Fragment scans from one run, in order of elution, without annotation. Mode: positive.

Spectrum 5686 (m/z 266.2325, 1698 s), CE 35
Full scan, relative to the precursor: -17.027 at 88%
138.109 3
166.055 8
166.969 8
174.160 9
174.897 3
184.199 2
195.099 4
197.039 2
201.998 42
223.151 3
237.969 100
248.114 3
248.961 4
257.816 3

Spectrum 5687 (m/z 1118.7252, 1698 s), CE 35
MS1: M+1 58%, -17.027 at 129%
586.488 14
636.286 21
650.143 49
666.431 43
778.174 55
795.382 50
837.343 45
956.262 69
1050.260 100
1086.215 47
1090.586 16
1100.313 89
1101.000 55

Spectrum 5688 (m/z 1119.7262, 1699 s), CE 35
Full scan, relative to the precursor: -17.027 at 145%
777.046 72
795.219 22
796.399 54
843.169 53
889.610 20
922.745 29
1101.331 100

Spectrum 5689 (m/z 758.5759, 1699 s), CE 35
264.888 9
280.818 100
313.245 13
340.992 20
414.339 7
427.507 23
478.579 8
490.238 16
496.395 36
502.545 98
504.432 8
520.353 18
573.465 23
578.719 11
584.401 16
593.365 20
596.294 16
617.571 8
653.386 34
654.420 8
657.212 6
668.109 46
675.006 16
695.272 29
722.177 30
740.171 42

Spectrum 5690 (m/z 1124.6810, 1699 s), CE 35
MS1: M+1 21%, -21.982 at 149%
994.788 2
995.648 8
1038.608 4
1062.630 2
1065.690 25
1066.610 100
1067.653 4
1096.586 4
1106.054 10
1106.715 24

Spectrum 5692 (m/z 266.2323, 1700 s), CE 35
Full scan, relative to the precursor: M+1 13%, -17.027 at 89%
138.001 3
166.077 15
167.038 9
174.095 5
197.013 2
202.081 64
222.088 4
223.118 4
224.900 4
238.069 100
238.922 3
248.156 6
249.093 19
258.316 3

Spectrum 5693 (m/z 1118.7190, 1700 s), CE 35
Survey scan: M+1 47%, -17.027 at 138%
669.620 42
776.689 100
904.368 61
944.289 33
1073.706 42

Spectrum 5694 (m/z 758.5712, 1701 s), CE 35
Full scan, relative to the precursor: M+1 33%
221.118 41
281.029 15
365.333 24
370.047 25
415.042 23
418.247 34
448.077 20
478.470 24
496.261 57
496.878 20
502.451 100
508.288 28
510.565 58
528.404 49
573.827 20
578.389 40
583.847 36
596.187 67
617.366 23
629.231 31
648.877 15
682.057 23
698.039 38
702.805 26
722.278 66
741.023 87
741.732 18
743.762 46

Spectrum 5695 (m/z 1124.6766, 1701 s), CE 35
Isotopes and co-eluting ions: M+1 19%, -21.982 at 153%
995.587 8
1038.492 5
1065.646 15
1066.638 100
1067.527 4
1096.668 4
1106.549 28

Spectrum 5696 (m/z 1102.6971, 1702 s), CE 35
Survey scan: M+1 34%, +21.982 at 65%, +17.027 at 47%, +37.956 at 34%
339.160 5
340.171 4
391.363 5
485.233 19
486.287 17
487.234 7
505.357 5
607.239 11
608.323 11
632.670 3
633.453 8
647.416 19
648.333 38
665.242 76
666.348 100
834.462 4
835.356 7
860.212 4
874.428 4
892.486 10
893.419 5
970.501 4
971.561 7
989.693 6
1043.318 3
1044.353 27
1074.614 6
1084.417 37

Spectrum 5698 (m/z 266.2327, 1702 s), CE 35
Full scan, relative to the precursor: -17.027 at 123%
119.018 3
137.855 2
166.009 12
167.176 8
174.062 9
195.185 8
202.055 79
223.265 3
238.057 100
248.184 8
249.164 4
257.764 8

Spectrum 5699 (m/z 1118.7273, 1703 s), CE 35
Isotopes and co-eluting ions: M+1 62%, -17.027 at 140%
664.384 93
979.378 59
996.532 35
1058.487 44
1060.128 100
1100.566 11

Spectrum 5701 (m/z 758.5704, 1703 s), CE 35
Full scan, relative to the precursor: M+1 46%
281.200 61
298.920 15
359.057 13
366.292 18
415.238 25
423.070 21
428.937 13
445.000 20
478.487 22
496.567 78
502.384 89
503.074 20
504.261 17
546.298 12
559.068 100
573.209 53
575.447 23
582.058 20
596.347 95
601.351 56
667.552 20
698.323 22
720.179 65
722.511 29
726.418 15
727.813 83
740.276 73
742.512 49

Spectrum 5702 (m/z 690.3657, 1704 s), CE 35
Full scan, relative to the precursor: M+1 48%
423.351 6
525.231 16
543.315 100
654.285 14
672.184 8

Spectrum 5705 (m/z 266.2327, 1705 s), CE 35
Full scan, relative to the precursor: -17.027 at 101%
138.123 2
166.101 10
167.089 6
174.065 14
175.146 3
201.921 61
222.065 5
223.036 5
238.064 100
238.980 3
249.189 9
257.714 12

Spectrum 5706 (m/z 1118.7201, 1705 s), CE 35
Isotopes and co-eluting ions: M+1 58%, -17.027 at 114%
603.566 70
606.015 32
678.490 76
714.713 37
774.294 77
890.217 100
956.588 63
1016.512 45
1040.409 28
1046.481 43

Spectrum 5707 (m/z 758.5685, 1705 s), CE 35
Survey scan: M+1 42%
261.122 8
267.282 16
280.951 13
363.252 11
416.196 40
429.134 44
432.702 24
478.517 16
496.147 15
501.172 9
502.366 72
520.251 9
548.210 11
564.459 19
568.085 40
575.618 13
595.405 16
609.238 23
617.646 20
662.187 31
667.297 78
668.428 59
712.143 100
715.665 26
740.023 66
740.806 9
745.022 15
749.206 22

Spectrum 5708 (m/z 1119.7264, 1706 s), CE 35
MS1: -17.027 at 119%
798.313 39
877.090 52
905.253 71
990.782 36
1057.619 47
1061.547 100
1085.561 58

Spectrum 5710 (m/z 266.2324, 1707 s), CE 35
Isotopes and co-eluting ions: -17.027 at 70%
137.994 4
166.079 19
167.095 8
174.113 6
175.140 3
202.011 67
203.226 2
222.219 4
222.945 3
230.143 4
234.085 2
238.037 100
238.953 5
249.198 6
257.774 21

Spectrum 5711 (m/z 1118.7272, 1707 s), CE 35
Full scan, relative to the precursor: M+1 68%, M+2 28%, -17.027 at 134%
500.325 25
661.187 52
682.457 21
707.293 70
875.264 89
1031.074 23
1037.272 70
1058.472 100
1077.579 80
1086.201 44
1101.265 34

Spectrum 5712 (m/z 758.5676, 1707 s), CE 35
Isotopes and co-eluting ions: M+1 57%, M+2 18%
257.108 15
281.066 56
341.070 45
345.127 12
346.197 14
366.330 23
414.811 30
478.268 5
496.566 6
502.252 100
573.546 62
596.137 76
611.653 7
619.182 10
641.896 7
657.564 5
660.338 61
671.587 8
725.387 55
727.219 15
740.075 62
743.177 11

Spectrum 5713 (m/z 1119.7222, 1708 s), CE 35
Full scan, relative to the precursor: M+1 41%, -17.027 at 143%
361.113 34
409.688 28
1028.965 31
1034.963 66
1097.253 100
1101.333 65

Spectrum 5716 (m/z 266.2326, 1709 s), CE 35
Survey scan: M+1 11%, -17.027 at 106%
166.021 15
167.011 7
174.105 8
175.144 4
194.957 3
202.017 71
203.115 4
220.208 3
225.144 6
229.859 2
237.971 100
238.984 6
249.196 62
250.027 4
251.045 2
257.863 16

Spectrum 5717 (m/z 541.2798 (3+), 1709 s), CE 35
482.005 2
491.292 12
497.798 5
509.840 9
525.658 6
680.034 6
736.525 100
737.434 2

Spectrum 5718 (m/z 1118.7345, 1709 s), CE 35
340.297 22
504.554 100
682.186 39
826.273 38
1020.602 28

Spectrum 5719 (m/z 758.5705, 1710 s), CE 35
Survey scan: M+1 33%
240.913 6
248.926 19
281.070 32
297.089 40
298.219 18
326.969 27
341.032 9
411.135 19
420.268 27
428.969 9
478.489 35
489.312 29
496.595 72
502.500 100
519.861 17
542.080 12
559.062 14
572.987 11
573.600 61
575.653 11
603.158 22
618.015 37
726.292 33
740.460 11

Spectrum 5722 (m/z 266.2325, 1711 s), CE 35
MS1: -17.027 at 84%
138.082 3
166.142 14
167.016 5
174.067 6
174.997 3
201.993 61
203.177 5
237.982 100
248.268 4
258.121 3

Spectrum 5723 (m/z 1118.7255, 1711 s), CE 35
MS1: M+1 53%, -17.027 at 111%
560.067 100
828.224 55
877.499 23
890.243 33
949.415 94
956.185 46
956.963 57
1072.044 26
1088.108 64

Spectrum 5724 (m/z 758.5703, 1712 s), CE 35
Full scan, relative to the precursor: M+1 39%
281.190 20
328.189 3
334.136 10
415.155 26
425.432 2
436.421 5
443.109 9
448.447 7
478.571 20
484.100 9
496.382 33
497.323 5
502.241 100
503.025 9
519.984 4
531.003 13
546.588 7
573.515 10
575.062 4
595.458 18
601.567 3
612.430 10
641.413 9
666.318 4
670.138 3
714.016 7
740.253 46

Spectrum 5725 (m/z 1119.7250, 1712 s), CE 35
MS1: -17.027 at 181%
349.187 32
582.443 62
627.126 41
879.281 32
896.334 86
1012.791 20
1061.215 100
1069.012 81
1075.531 32
1092.151 95
1100.696 89

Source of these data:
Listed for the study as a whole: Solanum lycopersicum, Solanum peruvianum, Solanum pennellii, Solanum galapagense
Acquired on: LTQ-FT (Thermo Fisher Scientific)
Run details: tissue: fruit; organism: Solanum peruvianum; cultivar: LA3858
Study: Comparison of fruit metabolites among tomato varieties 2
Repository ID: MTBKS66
